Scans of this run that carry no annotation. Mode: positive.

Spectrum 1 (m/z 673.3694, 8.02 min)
170.121 | 6; 259.022 | 4; 313.224 | 6; 332.090 | 5; 377.232 | 5; 396.185 | 5;
407.204 | 26; 408.197 | 5; 410.023 | 4; 517.250 | 4; 597.282 | 5; 617.290 | 6;
617.320 | 8; 670.390 | 6; 670.437 | 16; 670.952 | 4; 671.463 | 5; 673.370 | 100

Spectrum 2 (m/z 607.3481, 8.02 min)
117.084 | 10; 177.128 | 8; 337.093 | 7; 393.347 | 8; 477.216 | 10; 479.182 | 7;
479.243 | 7; 497.204 | 10; 537.456 | 6; 551.263 | 7; 551.302 | 6; 604.378 | 6;
605.237 | 11; 605.314 | 21; 605.355 | 21; 605.398 | 20; 605.450 | 9; 607.346 | 100

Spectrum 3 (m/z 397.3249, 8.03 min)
95.048 | 14; 135.117 | 8; 143.079 | 14; 157.091 | 9; 157.131 | 11; 159.119 | 11;
163.076 | 12; 189.102 | 10; 191.146 | 19; 201.159 | 8; 221.174 | 7; 249.263 | 8;
255.213 | 15; 267.281 | 10; 378.347 | 7; 379.311 | 11; 395.361 | 30; 397.322 | 100

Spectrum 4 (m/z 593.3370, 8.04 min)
95.039 | 13; 95.083 | 15; 135.114 | 20; 165.073 | 17; 221.118 | 14; 250.083 | 16;
263.241 | 24; 279.229 | 24; 292.211 | 16; 309.266 | 14; 311.287 | 14; 323.219 | 18;
369.146 | 15; 412.267 | 14; 537.273 | 29; 538.284 | 16; 591.397 | 34; 593.335 | 100

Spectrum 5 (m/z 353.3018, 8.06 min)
95.085 | 36; 119.066 | 48; 151.063 | 60; 153.158 | 49; 210.090 | 47; 233.220 | 78;
241.109 | 41; 251.234 | 50; 267.148 | 51; 279.243 | 95; 313.299 | 58; 314.294 | 36;
331.314 | 56; 335.290 | 37; 336.065 | 59; 351.092 | 37; 351.217 | 100; 351.336 | 47

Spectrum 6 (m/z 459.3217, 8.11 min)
151.150 | 5; 207.139 | 6; 209.128 | 5; 231.131 | 5; 274.251 | 5; 301.177 | 8;
346.283 | 5; 349.367 | 5; 393.339 | 5; 411.306 | 5; 411.351 | 15; 421.335 | 6;
439.364 | 18; 440.294 | 5; 440.363 | 11; 457.312 | 13; 457.371 | 43; 459.319 | 100

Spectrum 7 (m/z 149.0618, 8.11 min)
98.274 | 7; 105.027 | 18; 149.060 | 100

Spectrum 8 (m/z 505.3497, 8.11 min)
133.103 | 5; 163.144 | 3; 199.123 | 3; 235.143 | 4; 275.197 | 3; 303.162 | 3;
309.260 | 4; 345.272 | 3; 423.353 | 3; 441.353 | 3; 459.339 | 3; 463.366 | 6;
481.370 | 4; 483.368 | 3; 487.274 | 3; 503.278 | 3; 503.319 | 4; 505.348 | 100

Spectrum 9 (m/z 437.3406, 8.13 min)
95.083 | 8; 143.067 | 7; 155.097 | 6; 163.116 | 8; 199.153 | 8; 206.167 | 8;
211.145 | 8; 227.137 | 6; 228.133 | 6; 281.233 | 6; 305.217 | 7; 312.221 | 6;
359.335 | 7; 405.340 | 6; 421.296 | 12; 421.358 | 8; 435.323 | 13; 437.346 | 100

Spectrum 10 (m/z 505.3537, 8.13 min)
97.081 | 6; 167.059 | 5; 171.104 | 5; 200.108 | 4; 201.130 | 5; 251.080 | 4;
261.102 | 5; 276.202 | 5; 398.321 | 5; 463.363 | 5; 464.353 | 6; 481.369 | 21;
485.421 | 5; 486.388 | 5; 487.325 | 7; 503.335 | 10; 503.386 | 9; 505.347 | 100

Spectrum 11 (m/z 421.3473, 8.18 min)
95.035 | 9; 98.050 | 10; 110.098 | 13; 151.099 | 11; 173.120 | 12; 177.151 | 11;
179.103 | 10; 180.990 | 70; 203.179 | 10; 230.207 | 15; 243.212 | 11; 269.181 | 17;
293.119 | 12; 293.225 | 10; 322.158 | 10; 326.222 | 10; 405.368 | 15; 421.348 | 100

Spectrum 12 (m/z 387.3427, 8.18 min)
105.051 | 9; 105.072 | 86; 106.077 | 10; 107.090 | 6; 121.105 | 6; 122.095 | 33;
148.046 | 6; 189.144 | 7; 204.093 | 6; 204.141 | 13; 227.206 | 6; 233.172 | 7;
246.188 | 6; 274.230 | 6; 308.298 | 8; 368.327 | 6; 385.309 | 13; 387.338 | 100

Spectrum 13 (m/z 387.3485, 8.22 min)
105.066 | 58; 106.075 | 16; 122.083 | 19; 122.098 | 32; 135.123 | 19; 177.144 | 16;
189.142 | 18; 204.142 | 16; 204.197 | 14; 218.093 | 11; 225.215 | 20; 227.170 | 12;
260.211 | 14; 287.239 | 13; 371.277 | 20; 384.320 | 19; 385.280 | 24; 387.347 | 100

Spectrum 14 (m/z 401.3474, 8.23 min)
123.101 | 14; 151.143 | 15; 159.103 | 19; 159.121 | 13; 162.142 | 14; 213.073 | 16;
213.109 | 25; 215.151 | 17; 221.137 | 12; 240.219 | 13; 253.195 | 14; 267.198 | 15;
269.130 | 13; 271.086 | 17; 283.244 | 19; 342.301 | 13; 399.354 | 13; 401.345 | 100

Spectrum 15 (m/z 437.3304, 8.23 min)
95.049 | 17; 95.082 | 9; 123.116 | 9; 159.124 | 12; 163.113 | 11; 167.109 | 10;
177.160 | 9; 189.119 | 10; 191.070 | 12; 233.158 | 11; 243.215 | 13; 247.176 | 12;
249.163 | 10; 421.306 | 13; 421.352 | 10; 435.332 | 11; 435.403 | 10; 437.336 | 100

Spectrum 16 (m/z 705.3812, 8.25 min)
231.087 | 7; 251.148 | 8; 283.010 | 9; 321.256 | 7; 361.166 | 13; 362.161 | 7;
365.151 | 10; 413.309 | 7; 425.301 | 8; 447.197 | 15; 476.239 | 8; 649.302 | 11;
702.481 | 8; 702.915 | 12; 703.445 | 14; 703.481 | 11; 703.531 | 13; 705.383 | 100

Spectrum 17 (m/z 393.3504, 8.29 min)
83.084 | 29; 93.064 | 27; 107.081 | 20; 131.089 | 19; 133.098 | 18; 139.145 | 26;
147.128 | 15; 159.117 | 17; 169.158 | 17; 197.120 | 15; 199.150 | 17; 205.198 | 15;
208.149 | 16; 217.183 | 19; 223.148 | 23; 243.143 | 17; 391.304 | 31; 393.353 | 100

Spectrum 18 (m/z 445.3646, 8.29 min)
95.088 | 35; 111.121 | 26; 165.135 | 21; 169.122 | 22; 208.143 | 20; 223.165 | 20;
242.171 | 20; 251.178 | 28; 274.268 | 22; 381.355 | 20; 383.353 | 33; 409.341 | 22;
411.361 | 45; 427.357 | 85; 428.360 | 31; 442.355 | 24; 443.277 | 27; 443.330 | 100

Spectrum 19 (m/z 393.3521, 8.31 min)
83.086 | 17; 115.059 | 20; 125.102 | 18; 139.143 | 19; 149.031 | 21; 159.115 | 30;
173.134 | 19; 203.184 | 21; 253.195 | 23; 254.198 | 20; 255.219 | 32; 267.219 | 17;
269.186 | 19; 285.257 | 23; 296.248 | 22; 311.248 | 23; 319.303 | 17; 393.354 | 100

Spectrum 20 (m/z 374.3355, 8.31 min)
133.096 | 37; 209.128 | 17; 312.315 | 18; 338.239 | 15; 355.292 | 13; 357.294 | 18;
372.303 | 16; 374.332 | 100

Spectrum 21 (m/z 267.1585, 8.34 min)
147.099 | 100; 161.079 | 56; 191.111 | 79; 249.146 | 88

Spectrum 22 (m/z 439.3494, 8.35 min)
95.087 | 10; 107.086 | 10; 109.059 | 10; 121.105 | 14; 124.099 | 10; 135.099 | 17;
171.108 | 19; 177.168 | 11; 187.152 | 10; 205.160 | 26; 215.131 | 17; 215.185 | 13;
233.151 | 16; 318.237 | 11; 421.344 | 24; 422.307 | 11; 437.359 | 24; 439.349 | 100

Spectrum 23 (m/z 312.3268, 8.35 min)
105.037 | 4; 109.072 | 6; 116.107 | 6; 130.115 | 4; 149.000 | 1; 149.051 | 5;
179.150 | 4; 181.162 | 6; 237.228 | 5; 281.912 | 3; 295.227 | 4; 312.326 | 100

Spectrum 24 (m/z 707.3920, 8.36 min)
101.098 | 8; 108.091 | 13; 115.070 | 10; 117.091 | 16; 137.110 | 8; 157.127 | 16;
175.128 | 23; 233.175 | 20; 291.220 | 12; 309.217 | 12; 337.113 | 15; 365.138 | 9;
425.311 | 16; 541.413 | 8; 578.259 | 7; 704.518 | 8; 705.371 | 6; 707.399 | 100

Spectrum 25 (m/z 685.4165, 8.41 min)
221.013 | 33; 223.017 | 38; 225.035 | 28; 249.001 | 63; 295.008 | 67; 297.020 | 100;
298.024 | 24; 312.997 | 26; 315.033 | 84; 369.087 | 23; 371.100 | 22; 425.142 | 24;
427.164 | 45; 481.210 | 32; 483.218 | 27; 537.273 | 25; 611.350 | 26; 613.359 | 58

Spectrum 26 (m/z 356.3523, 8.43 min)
97.102 | 83; 109.105 | 72; 170.154 | 60; 179.182 | 44; 207.171 | 100; 216.148 | 50;
315.311 | 69; 338.294 | 80; 338.321 | 45; 338.346 | 39; 354.242 | 63; 354.271 | 54;
354.366 | 67

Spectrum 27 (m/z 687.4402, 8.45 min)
177.022 | 24; 221.008 | 48; 223.026 | 44; 225.027 | 20; 251.018 | 28; 266.989 | 25;
267.015 | 54; 295.001 | 26; 296.970 | 25; 297.022 | 100; 313.020 | 24; 315.033 | 66;
371.093 | 23; 427.161 | 35; 483.225 | 26; 557.286 | 22; 613.363 | 35; 685.476 | 23

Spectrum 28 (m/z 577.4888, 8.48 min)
148.080 | 15; 148.124 | 14; 176.148 | 16; 179.144 | 22; 189.117 | 15; 259.209 | 14;
265.267 | 16; 266.259 | 19; 277.218 | 100; 293.134 | 16; 295.226 | 56; 303.195 | 14;
405.379 | 25; 406.369 | 18; 559.477 | 15; 575.388 | 17; 575.428 | 26; 577.490 | 29

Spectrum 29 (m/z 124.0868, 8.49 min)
123.094 | 18; 124.085 | 100

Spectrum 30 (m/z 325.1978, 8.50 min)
109.103 | 100; 143.070 | 73; 159.079 | 62; 186.175 | 70; 205.167 | 47; 226.110 | 21;
247.248 | 59; 264.023 | 41; 265.252 | 54; 269.133 | 56; 307.219 | 17; 309.216 | 41;
323.040 | 32

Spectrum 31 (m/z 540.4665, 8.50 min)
99.046 | 50; 110.105 | 51; 126.093 | 100; 135.123 | 61; 156.082 | 67; 184.208 | 48;
239.156 | 56; 255.149 | 49; 282.270 | 66; 285.008 | 50; 293.210 | 46; 307.176 | 54;
464.282 | 46; 473.394 | 57; 480.355 | 58; 481.347 | 83; 521.428 | 52; 538.544 | 54

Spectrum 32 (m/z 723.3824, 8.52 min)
129.054 | 33; 183.143 | 39; 211.140 | 42; 233.075 | 44; 325.202 | 44; 330.233 | 54;
337.146 | 42; 449.237 | 39; 520.359 | 36; 521.273 | 35; 537.165 | 39; 555.203 | 48;
611.260 | 76; 612.262 | 42; 667.316 | 100; 668.322 | 45; 706.528 | 51; 721.411 | 50

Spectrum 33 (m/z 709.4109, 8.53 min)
171.094 | 16; 177.110 | 16; 185.886 | 15; 209.204 | 16; 221.136 | 15; 231.156 | 13;
233.155 | 18; 246.128 | 16; 275.014 | 14; 353.233 | 21; 365.132 | 39; 428.236 | 13;
690.523 | 16; 690.579 | 16; 691.577 | 14; 706.343 | 13; 707.359 | 33; 709.418 | 100

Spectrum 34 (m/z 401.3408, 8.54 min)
135.130 | 13; 151.105 | 6; 171.109 | 6; 176.159 | 6; 195.110 | 8; 245.206 | 9;
258.046 | 6; 274.245 | 6; 275.252 | 7; 275.275 | 10; 365.331 | 7; 381.353 | 7;
383.297 | 7; 383.336 | 13; 384.329 | 7; 399.306 | 30; 399.364 | 14; 401.337 | 100

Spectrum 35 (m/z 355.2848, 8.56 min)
97.101 | 21; 109.104 | 21; 141.099 | 15; 189.155 | 7; 207.167 | 6; 263.135 | 11;
264.266 | 19; 297.240 | 10; 299.268 | 15; 337.289 | 16; 338.295 | 11; 353.300 | 12;
355.286 | 100

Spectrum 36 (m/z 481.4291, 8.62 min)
85.088 | 23; 95.082 | 18; 107.086 | 24; 109.099 | 19; 127.072 | 20; 159.111 | 25;
179.109 | 20; 209.192 | 18; 225.187 | 18; 227.128 | 25; 245.184 | 20; 263.223 | 19;
289.294 | 26; 307.294 | 26; 308.283 | 19; 465.380 | 22; 479.231 | 22; 481.423 | 100

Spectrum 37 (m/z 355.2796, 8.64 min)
98.131 | 6; 111.909 | 5; 165.081 | 16; 171.123 | 21; 185.087 | 9; 209.139 | 15;
231.188 | 13; 245.195 | 14; 280.238 | 7; 284.283 | 11; 288.039 | 5; 305.971 | 5;
352.967 | 11; 353.289 | 27; 353.358 | 14; 355.283 | 100

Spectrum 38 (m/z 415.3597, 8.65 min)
95.086 | 100; 105.072 | 56; 111.105 | 50; 114.092 | 55; 123.084 | 59; 161.085 | 65;
175.113 | 55; 193.122 | 62; 197.120 | 50; 217.157 | 47; 217.193 | 63; 314.147 | 68;
357.250 | 68; 379.314 | 52; 395.307 | 69; 413.255 | 65; 413.327 | 53; 413.385 | 90

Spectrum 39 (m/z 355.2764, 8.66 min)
111.120 | 9; 154.165 | 15; 155.140 | 17; 187.109 | 15; 211.176 | 10; 336.299 | 9;
337.234 | 8; 353.186 | 10; 353.261 | 16; 353.334 | 21; 355.281 | 100

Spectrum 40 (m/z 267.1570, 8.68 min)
184.075 | 12; 207.134 | 9; 214.968 | 4; 249.188 | 14; 265.251 | 10; 267.154 | 100

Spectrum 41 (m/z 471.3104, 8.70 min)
128.069 | 28; 153.095 | 33; 156.085 | 23; 179.051 | 28; 195.143 | 35; 233.223 | 23;
235.088 | 44; 297.272 | 25; 298.314 | 30; 412.302 | 29; 427.361 | 68; 431.373 | 27;
437.371 | 32; 453.368 | 29; 453.462 | 28; 455.365 | 23; 469.237 | 37; 469.358 | 100

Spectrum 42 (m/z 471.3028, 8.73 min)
83.086 | 16; 95.086 | 28; 109.106 | 18; 159.112 | 21; 167.185 | 18; 230.163 | 25;
259.067 | 31; 278.234 | 18; 305.132 | 17; 305.326 | 18; 306.198 | 16; 309.159 | 22;
398.335 | 19; 427.366 | 20; 453.290 | 28; 453.382 | 17; 453.464 | 30; 471.304 | 100

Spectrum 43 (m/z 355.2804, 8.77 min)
213.157 | 13; 222.049 | 16; 226.189 | 15; 241.189 | 13; 270.795 | 17; 284.263 | 8;
299.199 | 13; 299.237 | 15; 341.222 | 8; 353.170 | 21; 353.286 | 7; 353.324 | 22;
353.366 | 18; 355.277 | 100

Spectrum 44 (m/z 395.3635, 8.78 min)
109.026 | 7; 109.070 | 7; 133.089 | 13; 139.077 | 9; 139.112 | 24; 145.093 | 14;
147.123 | 7; 161.127 | 9; 198.125 | 7; 199.148 | 7; 201.149 | 7; 213.163 | 7;
254.166 | 7; 283.246 | 7; 309.178 | 7; 337.099 | 9; 393.338 | 32; 395.360 | 100

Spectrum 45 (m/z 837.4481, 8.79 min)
365.183 | 8; 505.207 | 4; 523.210 | 3; 539.136 | 3; 595.201 | 6; 613.215 | 4;
635.308 | 5; 635.347 | 7; 636.341 | 4; 651.271 | 6; 707.341 | 4; 725.340 | 6;
726.338 | 5; 781.396 | 10; 782.406 | 4; 835.459 | 14; 835.502 | 11; 837.459 | 100

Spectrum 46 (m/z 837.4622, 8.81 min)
175.133 | 4; 291.225 | 3; 365.192 | 3; 479.209 | 6; 505.321 | 3; 535.277 | 3;
579.248 | 3; 579.283 | 6; 635.350 | 3; 651.276 | 4; 652.265 | 3; 653.284 | 4;
707.328 | 4; 781.387 | 7; 799.516 | 3; 835.477 | 19; 835.541 | 5; 837.464 | 100

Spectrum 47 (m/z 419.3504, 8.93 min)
107.090 | 12; 155.116 | 23; 162.052 | 13; 205.191 | 12; 233.209 | 9; 239.162 | 15;
243.173 | 10; 250.135 | 10; 259.244 | 10; 271.084 | 12; 309.206 | 17; 341.260 | 10;
401.359 | 10; 416.436 | 10; 417.261 | 9; 417.311 | 11; 417.371 | 12; 419.347 | 100

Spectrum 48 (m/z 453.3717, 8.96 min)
82.986 | 69; 84.992 | 39; 139.044 | 48; 140.025 | 39; 141.052 | 40; 159.124 | 44;
166.157 | 44; 179.173 | 40; 191.180 | 68; 193.134 | 44; 203.172 | 74; 215.185 | 93;
231.205 | 45; 245.170 | 41; 263.199 | 66; 393.347 | 100; 451.355 | 44; 451.430 | 44

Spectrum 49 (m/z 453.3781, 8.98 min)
82.993 | 54; 109.080 | 70; 127.108 | 94; 139.054 | 67; 161.138 | 100; 173.139 | 55;
189.167 | 88; 202.149 | 66; 203.165 | 69; 227.181 | 70; 273.178 | 56; 275.200 | 64;
363.324 | 63; 393.308 | 60; 393.349 | 86; 451.355 | 56; 451.378 | 54; 451.425 | 76

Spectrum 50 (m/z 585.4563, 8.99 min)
211.137 | 10; 221.226 | 6; 222.190 | 7; 240.251 | 8; 251.191 | 10; 287.223 | 7;
289.277 | 7; 297.264 | 7; 348.221 | 7; 372.895 | 8; 397.306 | 17; 397.347 | 14;
411.363 | 100; 412.365 | 41; 413.373 | 11; 583.391 | 8; 583.462 | 18; 585.465 | 11

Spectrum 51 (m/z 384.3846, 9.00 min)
95.086 | 70; 97.093 | 100; 98.099 | 86; 99.080 | 50; 111.115 | 58; 112.125 | 76;
141.124 | 15; 142.126 | 64; 161.088 | 62; 163.111 | 62; 275.271 | 38; 291.199 | 32;
336.337 | 61; 338.362 | 95; 366.355 | 68; 382.348 | 38

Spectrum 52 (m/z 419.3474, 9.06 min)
147.051 | 51; 153.055 | 89; 154.050 | 56; 211.168 | 52; 217.159 | 100; 218.157 | 63;
225.121 | 81; 239.166 | 68; 273.210 | 69; 299.285 | 68; 307.230 | 52; 311.233 | 84;
337.084 | 59; 353.239 | 49; 367.159 | 53; 417.165 | 57; 417.370 | 95; 417.432 | 73

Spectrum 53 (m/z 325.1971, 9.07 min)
101.897 | 4; 105.070 | 11; 209.154 | 9; 269.129 | 8; 269.219 | 14; 295.207 | 10;
298.238 | 9; 325.193 | 100

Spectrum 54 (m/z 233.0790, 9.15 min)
93.068 | 5; 107.049 | 14; 233.082 | 100

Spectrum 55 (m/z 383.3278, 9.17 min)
93.069 | 63; 125.135 | 64; 126.058 | 63; 149.136 | 59; 175.109 | 67; 179.181 | 90;
189.172 | 100; 202.138 | 97; 216.145 | 99; 218.159 | 58; 223.203 | 64; 227.175 | 52;
230.171 | 55; 247.213 | 77; 247.253 | 85; 281.220 | 63; 338.340 | 55; 381.292 | 75

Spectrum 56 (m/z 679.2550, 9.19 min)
117.088 | 6; 124.089 | 11; 176.131 | 8; 198.128 | 6; 214.145 | 8; 247.202 | 7;
273.160 | 8; 290.068 | 6; 337.042 | 10; 337.104 | 40; 338.117 | 14; 363.085 | 6;
364.989 | 7; 365.132 | 100; 366.136 | 29; 400.245 | 7; 675.479 | 8; 675.527 | 6

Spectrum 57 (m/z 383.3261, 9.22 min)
121.068 | 62; 127.073 | 59; 127.148 | 88; 173.130 | 58; 201.182 | 73; 247.233 | 65;
252.170 | 100; 263.157 | 60; 312.314 | 65; 336.165 | 59; 344.224 | 51; 367.291 | 79;
380.386 | 53

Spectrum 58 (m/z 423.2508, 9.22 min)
93.074 | 22; 95.074 | 22; 100.118 | 22; 101.060 | 27; 107.085 | 25; 122.104 | 23;
139.109 | 54; 155.074 | 30; 177.167 | 28; 180.992 | 100; 217.139 | 20; 237.054 | 26;
293.041 | 22; 293.115 | 34; 311.119 | 35; 407.335 | 38; 421.304 | 27; 423.257 | 55

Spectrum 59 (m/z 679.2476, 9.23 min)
125.090 | 5; 203.148 | 4; 211.137 | 4; 316.299 | 4; 333.155 | 5; 337.104 | 50;
338.109 | 16; 365.033 | 5; 365.086 | 16; 365.136 | 100; 366.137 | 27; 367.135 | 5;
395.358 | 5; 502.479 | 4; 512.203 | 5; 676.466 | 6; 676.554 | 4; 677.524 | 8

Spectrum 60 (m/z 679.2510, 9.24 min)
97.067 | 8; 113.068 | 8; 123.106 | 9; 175.008 | 10; 175.140 | 7; 195.096 | 10;
263.239 | 8; 309.216 | 8; 337.040 | 11; 337.107 | 75; 365.135 | 100; 366.130 | 19;
443.283 | 8; 591.487 | 8; 645.405 | 8; 676.485 | 13; 677.496 | 10; 677.547 | 10

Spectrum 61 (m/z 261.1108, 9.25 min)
105.067 | 7; 261.108 | 100

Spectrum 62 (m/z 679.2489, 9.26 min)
175.156 | 6; 209.114 | 5; 235.110 | 5; 236.140 | 6; 308.261 | 6; 312.248 | 6;
337.048 | 17; 337.107 | 39; 338.105 | 13; 365.134 | 100; 366.141 | 14; 379.230 | 5;
439.189 | 8; 453.374 | 7; 645.396 | 6; 659.569 | 5; 676.518 | 6; 677.516 | 9

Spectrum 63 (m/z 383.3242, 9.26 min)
109.069 | 58; 121.104 | 83; 129.056 | 90; 157.099 | 59; 169.095 | 59; 185.130 | 63;
188.152 | 100; 247.236 | 76; 248.222 | 70; 254.853 | 42; 261.060 | 24; 271.202 | 75;
297.269 | 44; 312.242 | 62; 337.170 | 48; 338.333 | 41; 381.248 | 52; 381.392 | 65

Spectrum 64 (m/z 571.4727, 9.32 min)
101.090 | 4; 239.167 | 5; 257.098 | 3; 259.098 | 6; 261.126 | 3; 291.220 | 3;
309.190 | 3; 317.207 | 4; 341.286 | 3; 411.263 | 7; 411.360 | 100; 412.309 | 4;
412.366 | 32; 413.336 | 4; 413.375 | 13; 415.238 | 4; 531.404 | 3; 551.406 | 3

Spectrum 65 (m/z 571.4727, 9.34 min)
99.085 | 8; 163.111 | 7; 195.216 | 7; 197.135 | 6; 230.246 | 5; 240.162 | 7;
261.155 | 7; 280.234 | 6; 290.202 | 7; 309.255 | 6; 367.332 | 8; 379.344 | 5;
411.286 | 9; 411.366 | 100; 412.358 | 40; 413.358 | 9; 513.453 | 6; 551.443 | 7

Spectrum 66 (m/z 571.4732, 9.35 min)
206.185 | 9; 229.167 | 10; 242.224 | 11; 258.991 | 13; 263.229 | 13; 282.263 | 9;
317.217 | 30; 365.123 | 11; 365.154 | 9; 381.153 | 18; 389.259 | 10; 393.324 | 13;
411.360 | 100; 412.355 | 21; 413.354 | 21; 568.462 | 9; 569.346 | 11; 569.458 | 10

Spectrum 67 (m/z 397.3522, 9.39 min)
111.118 | 30; 118.077 | 28; 123.108 | 32; 128.954 | 33; 149.096 | 42; 149.136 | 62;
159.122 | 58; 199.067 | 28; 203.144 | 26; 215.171 | 27; 239.240 | 26; 247.245 | 25;
261.245 | 31; 283.238 | 54; 337.098 | 100; 378.275 | 24; 379.318 | 27; 395.371 | 82

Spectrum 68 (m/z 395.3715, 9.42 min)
83.086 | 11; 95.084 | 11; 107.086 | 14; 111.111 | 11; 133.088 | 15; 145.102 | 16;
151.097 | 13; 157.106 | 11; 171.104 | 14; 175.138 | 11; 176.117 | 11; 187.142 | 12;
261.232 | 14; 335.298 | 12; 337.104 | 16; 377.327 | 11; 379.287 | 13; 395.368 | 100

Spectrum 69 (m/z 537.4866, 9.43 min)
85.093 | 17; 97.097 | 16; 123.118 | 13; 137.099 | 24; 164.158 | 15; 165.119 | 15;
167.144 | 14; 177.167 | 13; 179.145 | 13; 236.243 | 15; 245.225 | 14; 246.219 | 13;
262.259 | 13; 263.238 | 29; 279.216 | 30; 282.088 | 15; 337.088 | 13; 537.479 | 100

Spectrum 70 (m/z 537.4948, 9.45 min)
95.052 | 6; 97.103 | 5; 109.062 | 7; 117.093 | 6; 121.097 | 6; 148.122 | 6;
153.109 | 6; 179.150 | 8; 186.129 | 7; 233.066 | 5; 245.229 | 8; 253.253 | 6;
262.253 | 8; 263.243 | 6; 264.230 | 6; 331.178 | 5; 519.485 | 7; 537.489 | 100

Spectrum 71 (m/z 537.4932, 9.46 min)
109.100 | 6; 125.085 | 7; 147.124 | 6; 163.132 | 7; 179.146 | 6; 209.109 | 9;
252.165 | 6; 254.908 | 8; 262.247 | 7; 262.267 | 7; 302.068 | 8; 323.277 | 7;
354.818 | 6; 373.225 | 6; 489.803 | 10; 519.449 | 6; 520.438 | 8; 537.486 | 100

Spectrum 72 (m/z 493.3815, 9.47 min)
97.102 | 7; 99.081 | 9; 152.976 | 8; 175.146 | 5; 197.147 | 5; 208.181 | 2;
269.133 | 7; 283.130 | 6; 296.122 | 9; 338.076 | 5; 381.202 | 6; 381.265 | 31;
383.264 | 5; 443.789 | 3; 490.828 | 2; 491.148 | 6; 491.300 | 5; 493.379 | 100

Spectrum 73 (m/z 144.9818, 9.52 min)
103.948 | 11; 121.966 | 100; 122.044 | 6; 122.108 | 6; 144.980 | 77

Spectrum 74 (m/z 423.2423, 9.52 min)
113.085 | 15; 139.117 | 20; 175.858 | 14; 177.108 | 16; 180.950 | 20; 180.987 | 100;
193.189 | 13; 198.964 | 20; 199.001 | 21; 223.198 | 16; 227.145 | 16; 228.153 | 30;
255.106 | 23; 271.237 | 15; 282.234 | 13; 293.106 | 20; 297.249 | 15; 367.188 | 33

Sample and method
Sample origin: Homo sapiens
Acquired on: maXis
Sample: material: skin swab; treatment: decomposition of donor body outdoors; clinical group: deceased; method: reverse phase C18, positive ESI, maXis II; extract: 80% methanol
Study: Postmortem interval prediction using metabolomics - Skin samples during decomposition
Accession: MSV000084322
